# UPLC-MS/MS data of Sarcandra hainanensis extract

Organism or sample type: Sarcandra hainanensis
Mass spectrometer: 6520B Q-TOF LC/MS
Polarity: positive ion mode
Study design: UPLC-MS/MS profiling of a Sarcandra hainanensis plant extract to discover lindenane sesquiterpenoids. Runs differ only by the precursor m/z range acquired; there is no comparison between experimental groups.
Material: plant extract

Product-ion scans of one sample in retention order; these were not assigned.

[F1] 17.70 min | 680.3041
strong (>30%): 407.1610 435.1548 453.1659 509.1934 510.1999 527.2055
medium (5-30%): 389.1522 391.1668 425.1664 436.1636 437.1742 481.1931 528.2176 645.2680

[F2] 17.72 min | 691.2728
strong (>30%): 83.0485 111.0905 225.0911 331.1360 361.1505 373.1541 375.1355 389.1484 407.1654 417.1440 435.1566 453.1660 481.1638
medium (5-30%): 445.1298

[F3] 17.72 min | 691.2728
strong (>30%): 55.0553 83.0501 111.0915 119.0833 197.0933 225.0869 347.1453 362.1406 363.1495 375.1266 389.1502 407.1579 417.1471 435.1594

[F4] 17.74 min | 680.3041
strong (>30%): 407.1616 435.1558 509.1920 510.1958 527.2020
medium (5-30%): 389.1523 391.1686 425.1701 436.1595 453.1701 481.1945 528.2022 627.2619 645.2676

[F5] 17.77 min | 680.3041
strong (>30%): 407.1626 435.1562 453.1675 509.1923 510.1984 527.2003
medium (5-30%): 363.1729 389.1503 391.1698 425.1756 436.1598 481.1958 528.2046 645.2664

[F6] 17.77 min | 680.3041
strong (>30%): 119.0844 335.1715 361.1517 363.1686 379.1678 389.1486 391.1677 407.1599 425.1740 435.1606 453.1737 509.1956
medium (5-30%): 408.1649 436.1600

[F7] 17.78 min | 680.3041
strong (>30%): 83.0489 119.0819 333.1500 335.1541 348.1519 351.1650 361.1546 362.1576 363.1674 379.1690 389.1512 391.1703 407.1622 435.1597

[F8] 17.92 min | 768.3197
strong (>30%): 225.0896 437.1717 465.1673 483.1746
medium (5-30%): 226.0954 241.0844 343.1159 391.1710 419.1577 455.1794 466.1665 484.1793 583.2039 601.2029

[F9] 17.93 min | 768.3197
strong (>30%): 225.0881 437.1708 483.1739
medium (5-30%): 223.0766 226.0926 237.0913 241.0821 363.1637 391.1632 419.1655 438.1686 447.1457 455.1767 465.1754

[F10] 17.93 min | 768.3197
strong (>30%): 223.0749 225.0882 391.1707 437.1732
medium (5-30%): 105.0697 197.0911 226.0884 241.0840 363.1632 373.1557 409.1734 419.1676 438.1689 447.1491

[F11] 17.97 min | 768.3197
strong (>30%): 225.0889 465.1651 483.1733
medium (5-30%): 226.0945 343.1134 392.1672 419.1622 437.1723 447.1595 455.1748 466.1708 484.1802 583.1955 601.2036

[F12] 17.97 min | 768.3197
strong (>30%): 225.0890
medium (5-30%): 111.0889 209.0917 223.0762 226.0927 241.0858 363.1560 391.1624 409.1768 419.1651 437.1734 455.1895 465.1656 483.1712

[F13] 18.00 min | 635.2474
strong (>30%): 83.0484 239.0685 363.1701 407.1619
medium (5-30%): 119.0850 157.0986 223.0702 351.1633 361.1551 379.1650 381.1790 389.1489 391.1656 435.1564

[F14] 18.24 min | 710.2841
strong (>30%): 407.1617 425.1688 435.1580 453.1607 481.1623 499.1713 500.1716
medium (5-30%): 223.0773 225.0857 405.1466 417.1399 433.1447 454.1737 559.2077

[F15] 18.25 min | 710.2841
strong (>30%): 213.0873 223.0735 225.0886 361.1584 379.1677 381.0941 405.1492 407.1617 417.1436 425.1729 435.1528 453.1675 463.1438 499.1687

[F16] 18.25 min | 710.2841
strong (>30%): 167.0843 197.0907 223.0748 225.0869 333.1633 349.1518 351.1720 361.1534 377.1458 391.1508 407.1628 425.1734 435.1659 453.1659

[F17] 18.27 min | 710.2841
strong (>30%): 425.1719 435.1604 453.1690 481.1677 499.1727
medium (5-30%): 211.0793 381.1038 397.1786 407.1635 436.1594 451.1502 463.1541 500.1794 559.1950

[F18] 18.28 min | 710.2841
strong (>30%): 121.0644 143.0841 197.0958 211.0719 223.0763 225.0900 237.0892 349.1444 361.1639 379.1622 389.1469 407.1597 425.1675 453.1633

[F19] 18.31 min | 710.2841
strong (>30%): 225.0984 379.1686 425.1692 435.1602 451.1563 453.1649 481.1608 499.1707 500.1746 559.1882
medium (5-30%): 407.1564 454.1653 463.1630 471.1811

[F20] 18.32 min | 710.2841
strong (>30%): 223.0699 225.0902 379.1639 389.1479 397.1782 405.1400 407.1619 409.1736 425.1727 435.1635 453.1735 463.1501 481.1674 499.1741

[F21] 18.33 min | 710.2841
strong (>30%): 121.0620 183.0816 211.0712 223.0816 225.0894 259.0977 335.1811 349.1526 361.1496 379.1642 389.1545 397.1672 425.1662 435.1509

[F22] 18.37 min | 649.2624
strong (>30%): 83.0511 155.0827 223.0721 225.0886 227.1048 239.0704 241.0867 323.1297 337.1385 375.1696 395.1547 409.1735 415.0658 437.1752

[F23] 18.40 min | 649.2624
strong (>30%): 225.0922 391.1710 393.1723 419.1593 420.1633 437.1719 447.1565 455.1841 465.1674 466.1676 497.1938
medium (5-30%): 415.0695 483.1750 649.2531

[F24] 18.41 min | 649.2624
strong (>30%): 119.0863 193.0509 213.0871 223.0694 225.0900 227.1059 239.0651 337.0708 391.1675 393.1825 409.1825 419.1577 437.1678 447.1589

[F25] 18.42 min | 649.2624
strong (>30%): 111.0925 131.0842 185.0979 223.0801 225.0914 239.0645 321.1637 345.1575 359.1418 363.1559 373.1479 376.1299 391.1681 419.1608

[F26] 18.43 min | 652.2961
strong (>30%): 83.0492 111.0913 143.0896 199.0723 213.0880 225.0930 227.1046 241.0891 409.1789 421.1742 439.1834 466.1720 467.1766 483.1690

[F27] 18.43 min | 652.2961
strong (>30%): 83.0466 97.0718 111.0903 171.0800 185.0950 199.0756 199.1060 213.0908 225.0852 227.1031 241.0864 321.1194 347.1634 363.1682

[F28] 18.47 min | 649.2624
strong (>30%): 223.0701 225.0879 227.1016 239.0649 365.1837 391.1635 394.1497 415.0662 419.1548 420.1614 437.1715 447.1575 465.1700 649.2615

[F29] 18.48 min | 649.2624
strong (>30%): 81.0337 209.0907 223.0679 239.0701 269.1076 271.0990 315.0993 351.1364 365.1530 373.1552 391.1660 409.1686 415.0573 419.1556

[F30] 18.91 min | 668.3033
strong (>30%): 437.1711 497.1913 498.1968 597.2454
medium (5-30%): 83.0509 409.1778 419.1589 438.1768 441.2018 465.1656 469.1952 479.1816 598.2463 615.2567

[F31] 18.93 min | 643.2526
strong (>30%): 83.0495 97.0747 111.0898 167.0700 179.0701 199.0760 209.0803 213.0891 223.0621 363.1662 377.1475 409.1747 419.1569 437.1687

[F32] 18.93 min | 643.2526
strong (>30%): 55.0549 83.0483 105.0695 111.0901 145.0964 163.0340 167.0689 177.0502 195.0793 209.0812 223.0721 241.0840 343.1219 363.1693

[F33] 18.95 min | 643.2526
strong (>30%): 83.0511 97.0777 167.0717 209.0806 223.0660 239.0725 409.1718 417.1385 419.1653 421.1750 437.1727 439.1835 465.1705 483.1777

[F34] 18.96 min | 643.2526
strong (>30%): 59.0639 83.0483 97.0758 105.0687 111.0898 162.0649 167.0688 177.0532 209.0828 223.0634 339.1572 385.1255 407.1537 437.1667

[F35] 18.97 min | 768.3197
strong (>30%): 225.0886 467.1830
medium (5-30%): 226.0910 241.0868 243.1003 341.1370 439.1878 449.1651 468.1848 481.1875 485.1960 583.2305 585.2228 733.2897

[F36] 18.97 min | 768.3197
strong (>30%): 225.0891
medium (5-30%): 183.0759 197.0967 213.0885 215.1038 223.0732 226.0954 227.1024 241.0853 243.1017 343.1156 439.1853 449.1727 467.1828

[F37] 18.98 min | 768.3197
strong (>30%): 197.0938 225.0891
medium (5-30%): 183.0799 213.0872 215.1044 223.0732 226.0941 227.1043 241.0840 243.0978 244.1029 341.1237 393.1783 421.1767

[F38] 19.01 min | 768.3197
strong (>30%): 225.0896 467.1804 468.1866
medium (5-30%): 226.0921 241.0840 243.0995 439.1867 440.1904 449.1700 459.1562 485.1912 499.2088 583.2320 733.2773

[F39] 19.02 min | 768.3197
strong (>30%): 225.0895
medium (5-30%): 183.0783 197.0940 213.0873 215.1041 223.0746 226.0971 241.0823 243.0994 421.1801 439.1900 449.1683 467.1797 468.1827

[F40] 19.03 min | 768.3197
strong (>30%): 225.0886
medium (5-30%): 119.0832 183.0798 197.0931 213.0935 215.1078 223.0725 226.0915 227.1016 237.0914 241.0845 243.0999 421.1828 439.1862

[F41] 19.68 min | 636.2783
strong (>30%): 83.0503
medium (5-30%): 55.0553 111.0945 223.0718 225.0948 291.1059 363.1644 381.1760 391.1633 409.1724 419.1622 437.1700 465.1647 483.1779

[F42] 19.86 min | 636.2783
strong (>30%): 83.0486
medium (5-30%): 55.0544 111.0894 119.0819 171.0802 225.0880 227.1034 237.0891 363.1777 391.1660 393.1864 409.1628 419.1613 455.1863

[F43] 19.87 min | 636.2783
strong (>30%): 55.0551 83.0503 111.0932
medium (5-30%): 107.0831 137.0569 169.0965 211.0993 225.0994 237.0877 309.1661 337.1857 346.1385 367.1667 391.1664

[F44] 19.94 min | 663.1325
strong (>30%): 193.0467 209.0408 427.1006 429.0809
medium (5-30%): 111.0919 194.0535 221.0451 428.1121 430.0829 441.0775 663.1279
weak (<5%): 427.2756 429.2599 442.0875

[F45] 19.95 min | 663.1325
strong (>30%): 193.0489 209.0428 427.0978 429.0783
medium (5-30%): 194.0487 206.0561 221.0432 428.1118 430.0840
weak (<5%): 111.0912 165.0496

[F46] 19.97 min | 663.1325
strong (>30%): 193.0486 209.0441 427.0992 429.0789
medium (5-30%): 206.0571 221.0450 426.0957 427.2426 428.1006 430.0839 431.0838 663.1310
weak (<5%): 194.0509

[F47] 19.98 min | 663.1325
strong (>30%): 193.0480 209.0433 427.1005 429.0785
medium (5-30%): 194.0510 206.0563 221.0431 428.1025 430.0814 431.0814
weak (<5%): 165.0531 210.0437 219.0654

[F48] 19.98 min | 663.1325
strong (>30%): 193.0489 206.0571 209.0426 221.0421 429.0797
medium (5-30%): 163.0377 165.0537 191.0678 194.0527 210.0438 235.0588 342.0672 427.0982 430.0819

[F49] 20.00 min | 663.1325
strong (>30%): 193.0482 427.0999 429.0807
medium (5-30%): 206.0570 209.0430 221.0394 428.1035 430.0831 663.1338
weak (<5%): 429.2219 442.0851

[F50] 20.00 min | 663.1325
strong (>30%): 193.0482 209.0434 427.1001 429.0798
medium (5-30%): 194.0503 206.0560 221.0441 428.1029 430.0830
weak (<5%): 210.0472 219.0617

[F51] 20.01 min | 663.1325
strong (>30%): 193.0488 206.0565 209.0433 221.0428 429.0797
medium (5-30%): 165.0537 194.0500 207.0623 210.0476 219.0625 235.0557 342.0757 427.1002 430.0845

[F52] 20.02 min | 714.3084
strong (>30%): 225.0885 439.1896 467.1858 485.1931 486.1949 517.2185
medium (5-30%): 243.0972 411.1919 440.1909 457.2012 471.2131 499.2076 503.2052 518.2272

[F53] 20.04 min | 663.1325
strong (>30%): 193.0490 209.0435 427.1011 429.0813
medium (5-30%): 221.0436 428.1026 430.0825 663.1288
weak (<5%): 194.0486 206.0555 442.0829

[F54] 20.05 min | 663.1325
strong (>30%): 193.0481 209.0430 427.0993 429.0797
medium (5-30%): 194.0522 206.0547 210.0452 221.0419 428.1056 430.0816
weak (<5%): 219.0636

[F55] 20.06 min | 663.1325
strong (>30%): 193.0480 206.0555 209.0431 221.0433 429.0809
medium (5-30%): 165.0536 191.0701 194.0507 207.0604 210.0490 235.0590 342.0688 427.0999 430.0802

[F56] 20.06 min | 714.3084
strong (>30%): 225.0889 439.1890 467.1837 485.1943 486.1974 517.2206
medium (5-30%): 243.0972 440.1941 457.2036 468.1797 471.2106 499.1888 503.2026 518.2198

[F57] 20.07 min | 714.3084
strong (>30%): 225.0897 243.0995 439.1863 485.1946 486.1963
medium (5-30%): 197.0954 213.0949 227.1058 241.0804 244.1062 411.1945 440.1875 457.1977 467.1820

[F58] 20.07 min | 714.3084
strong (>30%): 225.0891 243.0997
medium (5-30%): 197.0961 199.1114 209.0918 213.0899 226.0937 227.1063 241.0835 244.1045 393.1791 411.1853 439.1866 485.1908

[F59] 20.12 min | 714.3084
strong (>30%): 225.0890 439.1865 485.1929 486.1982
medium (5-30%): 226.0920 243.0999 440.1861 457.1984 467.1776 471.2169 499.2055 503.2008 517.2180 518.2205

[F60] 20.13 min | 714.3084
strong (>30%): 225.0901 243.1001 439.1877 485.1928
medium (5-30%): 197.0931 213.0894 226.0945 227.1000 241.0879 411.1925 440.1949 457.1998 467.1806 486.1967

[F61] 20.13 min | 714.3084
strong (>30%): 225.0887 243.1011
medium (5-30%): 197.0948 199.1062 211.1083 213.0911 215.1055 226.0934 227.1041 241.0859 411.1893 439.1841 485.1888 486.1912

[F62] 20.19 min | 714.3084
strong (>30%): 225.0898 485.1932 486.1975
medium (5-30%): 243.1014 393.1773 439.1893 440.1880 457.1941 467.1819 468.1873 499.2065 503.2001 517.2189 518.2188

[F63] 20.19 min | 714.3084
strong (>30%): 225.0901 243.1000 439.1866 467.1828 485.1896 486.1960
medium (5-30%): 197.0950 209.0922 223.0708 226.0921 239.1054 411.1841 421.1695 457.1972

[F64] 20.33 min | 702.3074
strong (>30%): 339.1699 341.1786 367.1635 368.1730 385.1774 397.1731 399.1927 409.1752 425.1715 427.1836 443.1818 445.1967 471.1773 517.2488

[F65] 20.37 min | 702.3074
strong (>30%): 367.1642 385.1772 427.1858 443.1846 444.1851 471.1873 489.1854 490.1915 503.1993 521.2146 531.2003 549.2106 550.2094 702.2978

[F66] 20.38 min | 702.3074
strong (>30%): 83.0486 310.1235 323.1407 338.1642 339.1686 340.1727 357.1820 367.1649 368.1689 379.1615 385.1756 429.1691 443.1901 445.1890

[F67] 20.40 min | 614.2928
strong (>30%): 317.1327 318.1380 319.1426 437.1700 455.1848
medium (5-30%): 111.0881 321.1593 409.1831 473.1966 497.1960 515.2028 516.2016 533.2200 614.2862

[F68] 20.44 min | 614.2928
strong (>30%): 97.0756 111.0867 119.0893 137.0603 143.0859 245.1178 295.1096 317.1374 318.1320 319.1413 321.1541 391.1635 409.1734 455.1826

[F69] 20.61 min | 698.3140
strong (>30%): 379.1642 393.1860 407.1601 439.1887 465.1584 467.1829 485.1952 486.1894 545.2175
medium (5-30%): 111.0931 425.1780 440.1916 499.2104 527.2100

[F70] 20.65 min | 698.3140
strong (>30%): 83.0496 333.1553 335.1728 361.1569 379.1631 407.1615 425.1708
medium (5-30%): 363.1689 380.1732 381.1806 393.1818 408.1619 421.1756 439.1898

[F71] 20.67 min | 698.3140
strong (>30%): 379.1676 407.1615 439.1863 467.1855 485.1926 545.2121
medium (5-30%): 380.1739 425.1725 465.1610 486.1973 499.2069 507.2134 527.2029 546.2109

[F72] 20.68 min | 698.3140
strong (>30%): 333.1619 335.1732 379.1668 380.1687 393.1789 407.1628 425.1731 439.1851
medium (5-30%): 83.0503 361.1563 365.1876 381.1857 408.1668 421.1791

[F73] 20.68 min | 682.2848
strong (>30%): 405.1466 433.1397 451.1483 511.1749 629.2347
medium (5-30%): 83.0492 111.0900 361.1539 377.1503 407.1564 434.1508 465.1634 479.1563 630.2359

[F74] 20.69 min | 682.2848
strong (>30%): 83.0492 347.1185 361.1557 377.1531 379.1595 405.1456 433.1401
medium (5-30%): 111.0903 389.1511 393.1704 395.1699 435.1562 451.1513 465.1619

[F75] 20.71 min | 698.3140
strong (>30%): 407.1623 425.1722 439.1881 467.1838 485.1940 486.1952 545.2108
medium (5-30%): 379.1685 440.1887 453.1899 465.1649 499.2110 527.2037 546.2131

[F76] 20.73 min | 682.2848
strong (>30%): 111.0899 345.1068 377.1534 389.1489 405.1479 423.1544 433.1463 435.1591 451.1487 452.1565 465.1703 497.1562 629.2383 630.2428

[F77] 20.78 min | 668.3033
strong (>30%): 437.1731 455.1841 497.1934 515.2039 516.2054
medium (5-30%): 83.0512 145.1001 409.1726 419.1661 438.1758 456.1852 469.2001 498.1966 633.2714

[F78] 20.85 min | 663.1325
strong (>30%): 427.0994
medium (5-30%): 209.0428 426.0938 428.1050 663.1291

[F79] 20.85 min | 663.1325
strong (>30%): 427.0998
medium (5-30%): 209.0433 399.1072 426.0930 428.1046
weak (<5%): 111.0914 427.2557 429.1057

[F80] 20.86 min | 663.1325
strong (>30%): 209.0436 427.0991
medium (5-30%): 111.0938 202.0577 209.1051 339.0836 371.1201 383.0745 398.0953 399.1036 400.1030 426.0889 427.2265 428.1054

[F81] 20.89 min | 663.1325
strong (>30%): 427.0989
medium (5-30%): 209.0433 426.0960 428.1009 663.1379

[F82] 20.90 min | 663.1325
strong (>30%): 427.1002
medium (5-30%): 209.0463 426.0926 428.1016
weak (<5%): 97.0744 399.0992 427.2861 429.1069

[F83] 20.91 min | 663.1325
strong (>30%): 209.0430 399.1042 427.0987
medium (5-30%): 97.0763 111.0892 202.0632 339.0879 343.1115 367.0809 371.1097 383.0732 398.0938 426.0953 428.0984

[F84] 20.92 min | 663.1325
strong (>30%): 427.1001
medium (5-30%): 209.0438 426.0917 428.1031 663.1320

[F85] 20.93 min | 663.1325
strong (>30%): 427.1002
medium (5-30%): 209.0441 399.1007 426.0934 428.1017

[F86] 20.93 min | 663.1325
strong (>30%): 209.0436 426.0874 427.0998
medium (5-30%): 111.0896 210.0457 311.0887 339.0876 367.0779 371.1141 398.0963 399.1051 400.1150 426.1517 428.1018

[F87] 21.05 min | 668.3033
strong (>30%): 83.0511 111.0898 145.0985 336.1637 363.1764 380.1729 391.1638 408.1656 409.1776 410.1757 419.1560 437.1709 438.1741 455.1804

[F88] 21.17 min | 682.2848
strong (>30%): 111.0930 405.1475 433.1387 451.1585 465.1694 629.2383
medium (5-30%): 377.1485 406.1483 434.1410 452.1492 479.1417 483.1753 511.1766 611.2256

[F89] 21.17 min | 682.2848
strong (>30%): 83.0504 377.1491 405.1449 433.1374 434.1432 451.1499
medium (5-30%): 333.1604 359.1405 361.1535 379.1575 407.1584 425.1689 435.1565 465.1638

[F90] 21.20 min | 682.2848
strong (>30%): 83.0487 333.1594 377.1518 405.1417 407.1664 433.1414 434.1444 451.1534
medium (5-30%): 361.1494 379.1568 406.1399 435.1542 437.1628 465.1670

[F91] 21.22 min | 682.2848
strong (>30%): 377.1526 405.1494 433.1407 434.1446 437.1696 451.1510 452.1546 465.1656 479.1517 483.1757 497.1590 511.1685 629.2382 630.2388
